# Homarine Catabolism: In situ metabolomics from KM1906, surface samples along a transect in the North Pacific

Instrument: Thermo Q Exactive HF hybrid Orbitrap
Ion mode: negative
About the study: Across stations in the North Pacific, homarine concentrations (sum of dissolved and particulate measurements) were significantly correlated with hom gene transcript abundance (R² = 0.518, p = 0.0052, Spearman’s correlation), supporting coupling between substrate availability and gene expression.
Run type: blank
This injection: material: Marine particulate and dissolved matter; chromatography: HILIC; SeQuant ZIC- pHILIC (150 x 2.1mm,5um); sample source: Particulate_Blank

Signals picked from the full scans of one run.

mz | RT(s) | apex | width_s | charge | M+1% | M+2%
74.024 | 670 | 5.1e4 | 10 | - | - | -
203.056 | 670 | 4.8e4 | 7 | - | - | -
128.034 | 670 | 4.6e4 | 9 | - | - | -
142.962 | 671 | 5.2e4 | 35 | - | - | -
281.248 | 671 | 4.0e4 | 4 | - | - | -
227.267 | 672 | 8.3e4 | 90 | - | - | -
78.966 | 673 | 2.0e5 | 32 | - | - | -
114.935 | 673 | 7.2e4 | 13 | - | - | -
190.918 | 674 | 4.2e4 | 12 | - | - | -
168.948 | 674 | 4.2e4 | 5 | - | - | -
100.039 | 675 | 4.1e4 | 7 | - | - | -
232.931 | 678 | 4.5e4 | 19 | - | - | -
103.998 | 679 | 4.9e4 | 15 | - | - | -
151.039 | 680 | 4.8e4 | 13 | - | - | -
258.921 | 680 | 6.0e4 | 38 | - | - | -
66.008 | 680 | 5.9e4 | 5 | - | - | -
110.035 | 680 | 5.1e4 | 5 | - | - | -
125.899 | 680 | 3.9e4 | 6 | - | - | -
159.066 | 681 | 4.7e4 | 5 | - | - | -
238.949 | 681 | 4.5e4 | 11 | - | - | -
117.928 | 682 | 5.7e4 | 13 | - | - | -
103.039 | 682 | 4.6e4 | 7 | - | - | -
94.963 | 683 | 7.2e4 | 5 | - | - | -
136.978 | 685 | 5.2e4 | 30 | - | - | -
94.931 | 686 | 5.0e4 | 7 | - | - | -
92.049 | 687 | 2.0e5 | 124 | - | - | -
93.033 | 688 | 2.1e5 | 109 | - | - | -
158.016 | 688 | 5.8e4 | 9 | - | - | -
87.008 | 688 | 5.7e4 | 7 | - | - | -
227.266 | 689 | 6.7e4 | 5 | - | - | -
214.080 | 690 | 2.8e5 | 59 | - | - | -
341.109 | 690 | 7.7e4 | 29 | - | - | -
157.997 | 690 | 4.1e4 | 7 | - | - | -
146.024 | 690 | 6.6e4 | 35 | - | - | -
121.040 | 690 | 5.6e4 | 9 | - | - | -
473.282 | 691 | 5.4e4 | 8 | - | - | -
135.035 | 691 | 4.1e4 | 7 | - | - | -
114.935 | 692 | 6.2e4 | 14 | - | - | -
174.974 | 692 | 5.5e4 | 32 | - | - | -
227.057 | 693 | 4.5e4 | 8 | - | - | -
391.021 | 695 | 1.0e5 | 31 | - | - | -
93.017 | 695 | 6.2e4 | 36 | - | - | -
173.977 | 695 | 5.1e4 | 28 | - | - | -
118.040 | 696 | 1.5e5 | 15 | - | - | -
471.944 | 696 | 7.0e4 | 11 | - | - | -
61.001 | 697 | 3.1e5 | 15 | - | - | -
171.067 | 697 | 2.5e5 | 5 | - | - | -
130.040 | 697 | 2.2e5 | 7 | - | - | -
105.045 | 697 | 2.2e5 | 14 | - | - | -
159.067 | 697 | 2.1e5 | 4 | - | - | -
146.071 | 697 | 1.2e5 | 5 | - | - | -
149.046 | 697 | 9.1e4 | 19 | - | - | -
133.040 | 697 | 6.2e4 | 10 | - | - | -
116.024 | 697 | 5.5e4 | 13 | - | - | -
375.119 | 698 | 2.7e5 | 14 | - | - | -
117.928 | 698 | 4.2e4 | 10 | - | - | -
293.176 | 699 | 6.0e4 | 23 | - | - | -
63.961 | 699 | 4.2e4 | 13 | - | - | -
352.045 | 700 | 1.3e5 | 35 | - | - | -
355.154 | 700 | 9.4e4 | 11 | - | - | -
433.109 | 700 | 7.7e4 | 13 | - | - | -
375.131 | 700 | 7.4e4 | 14 | - | - | -
114.973 | 700 | 4.3e4 | 6 | - | - | -
121.051 | 700 | 2.4e5 | 13 | - | - | -
212.873 | 700 | 9.5e4 | 96 | - | - | -
65.013 | 701 | 3.1e5 | 5 | - | - | -
68.013 | 701 | 3.0e5 | 5 | - | - | -
92.024 | 701 | 2.9e5 | 6 | - | - | -
136.051 | 701 | 2.6e5 | 5 | - | - | -
163.062 | 701 | 2.5e5 | 7 | - | - | -
82.029 | 701 | 2.4e5 | 7 | - | - | -
134.035 | 701 | 2.3e5 | 8 | - | - | -
148.051 | 701 | 2.2e5 | 10 | - | - | -
82.040 | 701 | 2.0e5 | 6 | - | - | -
150.066 | 701 | 1.9e5 | 11 | - | - | -
123.055 | 701 | 1.9e5 | 14 | - | - | -
141.000 | 701 | 1.9e5 | 55 | - | - | -
66.009 | 701 | 1.9e5 | 5 | - | - | -
65.997 | 701 | 1.7e5 | 8 | - | - | -
107.024 | 701 | 1.4e5 | 7 | - | - | -
147.067 | 701 | 1.4e5 | 15 | - | - | -
138.066 | 701 | 1.2e5 | 13 | - | - | -
121.040 | 701 | 1.1e5 | 11 | - | - | -
134.071 | 701 | 9.1e4 | 5 | - | - | -
125.035 | 701 | 7.9e4 | 6 | - | - | -
173.082 | 701 | 7.8e4 | 6 | - | - | -
202.073 | 701 | 7.7e4 | 5 | - | - | -
99.019 | 701 | 7.7e4 | 23 | - | - | -
152.046 | 701 | 7.3e4 | 10 | - | - | -
67.029 | 701 | 6.9e4 | 11 | - | - | -
97.040 | 701 | 6.4e4 | 6 | - | - | -
72.992 | 701 | 6.4e4 | 19 | - | - | -
123.019 | 701 | 6.2e4 | 8 | - | - | -
109.941 | 701 | 4.9e4 | 35 | - | - | -
128.034 | 701 | 4.3e4 | 5 | - | - | -
144.056 | 702 | 1.4e5 | 7 | - | - | -
175.062 | 702 | 1.3e5 | 15 | - | - | -
198.078 | 702 | 8.6e4 | 19 | - | - | -
164.082 | 702 | 5.6e4 | 6 | - | - | -
161.082 | 702 | 5.4e4 | 8 | - | - | -
102.055 | 702 | 4.8e4 | 20 | - | - | -
228.070 | 703 | 6.2e4 | 36 | - | - | -
131.035 | 704 | 2.9e5 | 12 | - | - | -
130.040 | 704 | 2.4e5 | 5 | - | - | -
122.035 | 704 | 2.1e5 | 13 | - | - | -
124.051 | 704 | 1.6e5 | 11 | - | - | -
186.078 | 704 | 1.6e5 | 13 | - | - | -
111.055 | 704 | 1.6e5 | 8 | - | - | -
110.035 | 704 | 1.6e5 | 8 | - | - | -
162.066 | 704 | 1.3e5 | 15 | - | - | -
108.019 | 704 | 1.1e5 | 25 | - | - | -
187.062 | 704 | 8.7e4 | 6 | - | - | -
212.134 | 704 | 6.7e4 | 6 | - | - | -
111.019 | 704 | 6.4e4 | 23 | - | - | -
196.062 | 704 | 4.8e4 | 5 | - | - | -
134.984 | 704 | 4.6e4 | 25 | - | - | -
72.008 | 704 | 4.0e4 | 12 | - | - | -
139.031 | 705 | 6.3e4 | 31 | - | - | -
194.970 | 705 | 5.2e4 | 5 | - | - | -
174.974 | 706 | 5.6e4 | 15 | - | - | -
93.017 | 706 | 5.6e4 | 8 | - | - | -
339.200 | 706 | 5.1e4 | 22 | - | - | -
227.057 | 706 | 4.8e4 | 8 | - | - | -
61.036 | 706 | 4.7e4 | 5 | - | - | -
105.935 | 707 | 4.9e4 | 26 | - | - | -
96.969 | 707 | 4.9e4 | 13 | - | - | -
86.024 | 708 | 1.4e5 | 7 | - | - | -
94.931 | 708 | 5.3e4 | 13 | - | - | -
71.013 | 708 | 4.3e4 | 5 | - | - | -
61.017 | 709 | 2.1e5 | 5 | - | - | -
238.949 | 710 | 5.2e4 | 12 | - | - | -
87.008 | 710 | 5.2e4 | 14 | - | - | -
135.035 | 712 | 4.6e4 | 5 | - | - | -
288.958 | 712 | 4.3e4 | 5 | - | - | -
172.976 | 713 | 2.1e5 | 171 | - | - | -
206.163 | 713 | 6.5e4 | 30 | - | - | -
114.973 | 713 | 5.8e4 | 9 | - | - | -
117.927 | 713 | 4.9e4 | 9 | - | - | -
473.283 | 713 | 4.5e4 | 18 | - | - | -
111.019 | 713 | 4.4e4 | 5 | - | - | -
154.968 | 713 | 4.2e4 | 12 | - | - | -
72.008 | 714 | 4.6e4 | 7 | - | - | -
180.957 | 715 | 5.6e4 | 15 | - | - | -
191.056 | 715 | 5.5e4 | 21 | - | - | -
195.947 | 716 | 5.2e4 | 13 | - | - | -
214.934 | 716 | 5.1e4 | 20 | - | - | -
257.948 | 716 | 4.5e4 | 20 | - | - | -
114.935 | 717 | 5.8e4 | 14 | - | - | -
239.140 | 717 | 4.5e4 | 8 | - | - | -
131.035 | 718 | 7.6e4 | 7 | - | - | -
283.630 | 718 | 4.2e4 | 44 | - | - | -
227.058 | 718 | 4.0e4 | 7 | - | - | -
141.000 | 719 | 1.6e5 | 19 | - | - | -
212.240 | 719 | 6.3e4 | 10 | - | - | -
232.931 | 719 | 4.9e4 | 21 | - | - | -
166.952 | 719 | 4.8e4 | 11 | - | - | -
95.983 | 720 | 4.9e4 | 7 | - | - | -
61.969 | 720 | 4.4e4 | 5 | - | - | -
75.007 | 720 | 1.3e5 | 8 | - | - | -
116.024 | 721 | 5.2e4 | 6 | - | - | -
105.935 | 721 | 4.8e4 | 16 | - | - | -
230.967 | 721 | 3.9e4 | 9 | - | - | -
213.074 | 722 | 2.8e5 | 7 | - | - | -
114.935 | 724 | 6.3e4 | 9 | - | - | -
138.913 | 725 | 4.1e4 | 7 | - | - | -
76.997 | 726 | 6.3e4 | 40 | - | - | -
146.024 | 726 | 5.6e4 | 41 | - | - | -
78.966 | 728 | 1.5e5 | 103 | - | - | -
258.944 | 728 | 5.4e4 | 15 | - | - | -
211.912 | 729 | 2.2e5 | 6 | - | - | -
61.017 | 729 | 2.1e5 | 7 | - | - | -
187.062 | 729 | 1.3e5 | 5 | - | - | -
212.235 | 729 | 1.1e5 | 7 | - | - | -
211.281 | 729 | 8.6e4 | 96 | - | - | -
212.132 | 729 | 8.3e4 | 25 | - | - | -
94.931 | 729 | 7.2e4 | 13 | - | - | -
212.240 | 729 | 7.0e4 | 7 | - | - | -
129.018 | 729 | 3.9e4 | 6 | - | - | -
195.905 | 730 | 5.7e4 | 16 | - | - | -
199.007 | 730 | 4.0e4 | 11 | - | - | -
91.021 | 731 | 2.1e5 | 50 | - | - | -
180.957 | 731 | 5.3e4 | 8 | - | - | -
194.970 | 731 | 3.9e4 | 15 | - | - | -
94.963 | 732 | 9.2e4 | 24 | - | - | -
93.018 | 732 | 8.1e4 | 35 | - | - | -
111.019 | 732 | 7.1e4 | 5 | - | - | -
61.036 | 732 | 5.7e4 | 38 | - | - | -
71.013 | 732 | 5.5e4 | 9 | - | - | -
188.954 | 732 | 5.4e4 | 17 | - | - | -
92.024 | 733 | 2.9e5 | 5 | - | - | -
163.062 | 733 | 2.7e5 | 6 | - | - | -
65.013 | 733 | 2.0e5 | 8 | - | - | -
147.067 | 733 | 1.9e5 | 4 | - | - | -
175.062 | 733 | 1.5e5 | 4 | - | - | -
162.066 | 733 | 1.3e5 | 5 | - | - | -
95.024 | 733 | 1.3e5 | 5 | - | - | -
177.077 | 733 | 1.1e5 | 8 | - | - | -
190.073 | 733 | 1.1e5 | 7 | - | - | -
124.051 | 733 | 1.0e5 | 5 | - | - | -
161.045 | 733 | 1.0e5 | 26 | - | - | -
